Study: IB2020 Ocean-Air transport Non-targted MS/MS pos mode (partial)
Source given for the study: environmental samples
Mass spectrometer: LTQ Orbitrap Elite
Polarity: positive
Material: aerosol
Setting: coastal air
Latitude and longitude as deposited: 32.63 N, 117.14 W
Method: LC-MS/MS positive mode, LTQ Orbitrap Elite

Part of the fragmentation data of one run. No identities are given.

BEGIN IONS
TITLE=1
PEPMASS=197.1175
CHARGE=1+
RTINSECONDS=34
90.976 999
197.115 240
104.891 27
76.024 26
67.931 25
END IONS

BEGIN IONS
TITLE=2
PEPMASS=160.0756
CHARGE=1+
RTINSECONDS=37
160.076 999
160.111 282
160.086 144
160.098 99
159.091 11
END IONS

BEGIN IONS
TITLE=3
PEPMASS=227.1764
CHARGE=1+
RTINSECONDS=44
227.175 999
100.112 637
209.165 429
117.139 17
END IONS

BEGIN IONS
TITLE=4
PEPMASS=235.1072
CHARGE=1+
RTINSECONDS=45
235.106 999
151.039 491
111.053 166
131.974 129
113.963 84
211.931 25
217.123 20
217.086 20
175.111 16
217.158 16
END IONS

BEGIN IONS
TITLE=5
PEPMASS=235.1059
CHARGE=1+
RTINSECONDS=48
235.106 999
151.039 506
111.053 150
131.974 66
113.963 43
211.929 15
217.121 15
217.085 14
175.110 12
END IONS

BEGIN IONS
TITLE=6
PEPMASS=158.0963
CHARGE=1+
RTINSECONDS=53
158.096 999
125.002 488
106.992 101
97.007 99
148.018 21
143.013 14
130.008 13
102.091 11
END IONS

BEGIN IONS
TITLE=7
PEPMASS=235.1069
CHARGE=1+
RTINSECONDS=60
235.106 999
151.039 465
111.053 187
207.054 131
163.028 24
131.974 24
225.064 20
181.037 16
217.121 11
189.091 11
END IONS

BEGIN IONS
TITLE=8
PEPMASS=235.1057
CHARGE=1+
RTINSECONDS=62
235.106 999
151.039 445
111.053 155
207.054 60
131.974 19
113.963 15
175.112 11
217.122 11
217.159 10
189.163 10
END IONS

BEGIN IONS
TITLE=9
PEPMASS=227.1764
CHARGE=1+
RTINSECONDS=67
227.175 999
100.112 652
209.164 421
117.138 19
83.085 17
209.042 14
END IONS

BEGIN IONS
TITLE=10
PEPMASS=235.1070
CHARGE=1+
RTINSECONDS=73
235.106 999
151.039 467
111.053 173
217.121 14
217.013 12
217.158 11
END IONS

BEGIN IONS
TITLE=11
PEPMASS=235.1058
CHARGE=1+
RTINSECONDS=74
235.106 999
151.039 464
111.053 147
113.964 19
217.097 15
217.158 13
131.974 13
217.122 12
207.101 11
161.060 10
END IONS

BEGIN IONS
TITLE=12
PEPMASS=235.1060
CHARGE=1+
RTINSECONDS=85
235.106 999
151.039 455
111.053 185
217.014 31
175.074 12
189.054 10
113.963 9
217.122 9
106.140 9
END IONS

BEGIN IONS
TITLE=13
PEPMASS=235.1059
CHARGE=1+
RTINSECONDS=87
235.106 999
151.039 421
111.053 173
217.014 22
207.030 14
217.159 11
189.055 11
189.090 11
217.121 11
189.165 10
END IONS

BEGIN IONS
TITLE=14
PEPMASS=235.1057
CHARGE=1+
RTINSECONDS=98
235.106 999
151.039 469
111.053 157
207.031 46
217.012 34
148.989 26
217.120 12
205.015 12
175.074 12
217.158 12
END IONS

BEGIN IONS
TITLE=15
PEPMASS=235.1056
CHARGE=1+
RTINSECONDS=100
235.106 999
151.039 446
111.053 150
207.031 79
148.989 34
217.013 32
205.015 17
130.979 15
217.121 13
189.127 11
END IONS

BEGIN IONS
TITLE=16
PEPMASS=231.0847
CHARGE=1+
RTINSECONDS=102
231.083 999
213.127 28
203.069 27
171.079 24
153.053 23
203.034 17
203.105 17
213.090 17
177.885 16
187.036 16
END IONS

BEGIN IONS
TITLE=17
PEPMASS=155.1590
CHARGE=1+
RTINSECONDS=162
155.159 999
121.098 782
92.060 296
91.054 170
END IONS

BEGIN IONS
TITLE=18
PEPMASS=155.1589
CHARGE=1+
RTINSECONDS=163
155.159 999
121.098 732
92.060 258
91.054 156
109.064 19
END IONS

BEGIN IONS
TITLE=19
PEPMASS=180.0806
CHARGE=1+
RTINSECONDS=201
180.080 999
137.083 16
138.091 11
162.090 10
165.079 8
136.076 7
120.081 6
152.106 5
END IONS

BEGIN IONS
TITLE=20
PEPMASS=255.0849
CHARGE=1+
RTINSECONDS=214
195.062 999
255.084 371
237.111 37
209.117 29
219.101 25
END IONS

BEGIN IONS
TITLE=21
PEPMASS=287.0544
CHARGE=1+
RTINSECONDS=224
287.054 999
269.135 102
163.072 20
241.051 11
259.096 9
259.059 8
255.118 7
269.044 7
241.085 6
177.067 5
END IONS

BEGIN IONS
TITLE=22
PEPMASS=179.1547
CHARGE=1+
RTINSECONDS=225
179.154 999
161.096 19
151.075 15
137.096 14
133.101 12
119.085 12
137.059 9
161.059 8
151.111 7
133.064 6
END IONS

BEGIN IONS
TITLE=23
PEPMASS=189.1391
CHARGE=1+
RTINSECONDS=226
189.138 999
161.096 20
161.059 18
147.080 9
143.085 7
171.080 6
END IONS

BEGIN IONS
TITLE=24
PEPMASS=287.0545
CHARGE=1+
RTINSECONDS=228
287.054 999
269.136 107
163.072 22
241.085 10
269.079 9
181.083 8
259.096 8
99.043 7
259.058 7
201.073 7
END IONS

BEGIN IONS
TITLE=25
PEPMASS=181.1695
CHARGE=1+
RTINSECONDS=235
181.169 999
181.089 265
181.076 217
181.064 69
END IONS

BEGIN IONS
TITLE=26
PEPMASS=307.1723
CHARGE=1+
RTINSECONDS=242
185.136 999
307.173 820
186.139 72
END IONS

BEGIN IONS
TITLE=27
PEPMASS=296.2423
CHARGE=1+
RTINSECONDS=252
273.040 999
291.053 737
234.154 613
255.030 508
278.143 422
236.094 369
278.175 252
120.025 200
179.050 190
181.785 180
END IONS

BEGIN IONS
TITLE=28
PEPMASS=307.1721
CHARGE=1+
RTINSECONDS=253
185.136 999
307.172 794
186.139 70
END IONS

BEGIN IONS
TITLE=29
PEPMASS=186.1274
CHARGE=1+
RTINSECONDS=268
186.127 999
156.057 32
170.035 10
150.046 10
166.041 10
142.041 9
74.071 9
138.046 8
114.046 7
90.046 6
END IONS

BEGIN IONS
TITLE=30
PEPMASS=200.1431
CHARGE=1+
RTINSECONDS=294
200.143 999
155.143 27
END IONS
